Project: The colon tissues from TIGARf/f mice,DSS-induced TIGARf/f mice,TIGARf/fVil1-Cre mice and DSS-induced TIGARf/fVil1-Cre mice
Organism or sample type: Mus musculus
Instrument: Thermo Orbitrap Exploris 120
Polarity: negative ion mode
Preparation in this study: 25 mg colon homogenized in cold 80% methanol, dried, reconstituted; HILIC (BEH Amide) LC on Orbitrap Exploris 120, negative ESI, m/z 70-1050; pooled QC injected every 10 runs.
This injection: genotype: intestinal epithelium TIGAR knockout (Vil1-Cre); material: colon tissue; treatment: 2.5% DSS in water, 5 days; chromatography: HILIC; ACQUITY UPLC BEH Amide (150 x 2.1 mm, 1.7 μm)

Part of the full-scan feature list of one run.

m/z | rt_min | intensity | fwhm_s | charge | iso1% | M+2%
700.4363 | 0.98 | 5.6e5 | 1 | - | - | -
457.2265 | 0.98 | 5.1e5 | 2 | - | - | -
379.1430 | 0.98 | 4.6e5 | 3 | - | - | -
445.2807 | 0.98 | 4.4e5 | 2 | - | - | -
401.0899 | 0.98 | 4.3e5 | 3 | - | - | -
75.2907 | 0.98 | 4.2e5 | 2 | - | - | -
216.8804 | 0.98 | 4.0e5 | 4 | - | - | -
217.8782 | 0.98 | 3.6e5 | 3 | - | - | -
421.1535 | 0.98 | 3.5e5 | 2 | - | - | -
410.1616 | 0.98 | 1.2e6 | 2 | - | - | -
526.2809 | 0.98 | 9.7e5 | 2 | - | - | -
239.0597 | 0.98 | 7.4e5 | 2 | - | - | -
198.9042 | 0.98 | 4.8e5 | 7 | - | - | -
129.0558 | 0.98 | 4.5e5 | 4 | - | - | -
563.3045 | 0.98 | 4.3e5 | 2 | - | - | -
156.9909 | 0.98 | 4.2e5 | 2 | - | - | -
218.0064 | 0.98 | 3.5e5 | 3 | - | - | -
410.2214 | 0.98 | 3.4e5 | 2 | - | - | -
171.8853 | 0.98 | 3.2e5 | 8 | - | - | -
211.9466 | 0.98 | 2.9e5 | 8 | - | - | -
225.9268 | 0.98 | 2.6e5 | 10 | - | - | -
166.9935 | 0.98 | 2.6e5 | 3 | - | - | -
478.3646 | 0.98 | 2.2e5 | 10 | - | - | -
240.9697 | 0.98 | 2.1e5 | 6 | - | - | -
489.1902 | 0.99 | 6.1e5 | 3 | - | - | -
195.1389 | 0.99 | 4.8e5 | 2 | - | - | -
423.1613 | 0.99 | 3.2e5 | 3 | - | - | -
218.8765 | 0.99 | 3.2e5 | 3 | - | - | -
908.4067 | 0.99 | 3.1e5 | 2 | - | - | -
571.1930 | 0.99 | 2.1e5 | 3 | - | - | -
417.2099 | 0.99 | 1.4e6 | 2 | - | - | -
248.1656 | 0.99 | 8.0e5 | 2 | - | - | -
173.9867 | 0.99 | 4.9e5 | 2 | - | - | -
134.8947 | 0.99 | 4.6e5 | 4 | - | - | -
463.3058 | 0.99 | 3.6e5 | 1 | - | - | -
194.0822 | 0.99 | 2.4e5 | 4 | - | - | -
277.1445 | 1.00 | 1.4e6 | 2 | - | - | -
465.3224 | 1.00 | 6.5e5 | 1 | - | - | -
475.1746 | 1.00 | 5.5e5 | 3 | - | - | -
716.3652 | 1.00 | 4.3e5 | 1 | - | - | -
183.0128 | 1.00 | 4.1e5 | 5 | - | - | -
254.9610 | 1.00 | 3.5e5 | 1 | - | - | -
466.3259 | 1.00 | 3.4e5 | 1 | - | - | -
273.1342 | 1.00 | 3.2e5 | 4 | - | - | -
180.0667 | 1.00 | 2.8e5 | 1 | - | - | -
441.2315 | 1.00 | 2.6e5 | 1 | - | - | -
276.9430 | 1.00 | 2.3e5 | 5 | - | - | -
118.9269 | 1.00 | 2.1e5 | 8 | - | - | -
209.1547 | 1.00 | 1.2e6 | 5 | - | - | -
396.1457 | 1.00 | 9.8e5 | 3 | 1 | 17 | -
420.2749 | 1.00 | 6.5e5 | 2 | 1 | 27 | -
209.0675 | 1.00 | 6.2e5 | 1 | - | - | -
413.2461 | 1.00 | 6.1e5 | 2 | - | - | -
259.1190 | 1.00 | 3.5e5 | 1 | - | - | -
213.0152 | 1.00 | 3.4e5 | 2 | - | - | -
358.9456 | 1.00 | 2.3e5 | 5 | - | - | -
190.8593 | 1.00 | 2.0e5 | 5 | - | - | -
234.1029 | 1.01 | 1.3e6 | 1 | 1 | 21 | -
293.1246 | 1.01 | 9.7e5 | 2 | 1 | 15 | -
475.3441 | 1.01 | 5.3e5 | 2 | 1 | 49 | -
172.9579 | 1.01 | 4.0e5 | 5 | - | - | -
177.0921 | 1.01 | 3.9e5 | 1 | - | - | -
337.1846 | 1.01 | 3.1e5 | 5 | - | - | -
459.2418 | 1.01 | 2.7e5 | 2 | - | - | -
403.1946 | 1.01 | 2.6e5 | 2 | - | - | -
659.3418 | 1.01 | 2.2e5 | 2 | - | - | -
372.2749 | 1.01 | 1.8e5 | 1 | - | - | -
645.3264 | 1.01 | 1.7e5 | 2 | - | - | -
336.9099 | 1.01 | 1.7e5 | 5 | - | - | -
166.0510 | 1.01 | 7.1e5 | 2 | - | - | -
360.1550 | 1.01 | 4.0e5 | 2 | - | - | -
440.1596 | 1.01 | 4.0e5 | 1 | 1 | 42 | -
409.1453 | 1.01 | 3.3e5 | 3 | - | - | -
413.1403 | 1.01 | 2.9e5 | 1 | - | - | -
191.1078 | 1.01 | 2.7e5 | 1 | - | - | -
217.9605 | 1.01 | 2.7e5 | 9 | - | - | -
325.1646 | 1.01 | 2.1e5 | 1 | - | - | -
325.3114 | 1.01 | 2.0e5 | 2 | - | - | -
167.0098 | 1.01 | 1.8e5 | 3 | - | - | -
354.0956 | 1.01 | 1.7e5 | 1 | - | - | -
485.2787 | 1.01 | 7.7e5 | 2 | 1 | 29 | -
160.9566 | 1.01 | 7.3e5 | 1 | - | - | -
179.0714 | 1.01 | 7.1e5 | 1 | - | - | -
162.9536 | 1.01 | 5.6e5 | 1 | - | - | -
386.3270 | 1.01 | 2.2e5 | 1 | - | - | -
224.0564 | 1.01 | 1.9e5 | 7 | - | - | -
557.2013 | 1.02 | 3.8e5 | 2 | 1 | 45 | 64
384.3113 | 1.02 | 3.0e5 | 1 | - | - | -
412.3424 | 1.02 | 2.6e5 | 2 | - | - | -
642.2257 | 1.02 | 2.3e5 | 1 | 1 | 55 | -
213.9638 | 1.02 | 2.1e5 | 1 | - | - | -
379.1554 | 1.02 | 1.1e6 | 3 | 1 | 22 | -
111.0200 | 1.02 | 2.4e5 | 1 | - | - | -
382.2956 | 1.02 | 1.9e5 | 1 | - | - | -
382.1300 | 1.03 | 4.0e5 | 3 | - | - | -
358.2957 | 1.03 | 2.5e5 | 1 | - | - | -
461.1587 | 1.03 | 2.2e5 | 3 | - | - | -
169.0870 | 1.03 | 2.2e5 | 2 | - | - | -
428.3374 | 1.03 | 1.9e5 | 3 | - | - | -
304.2281 | 1.03 | 1.7e5 | 1 | - | - | -
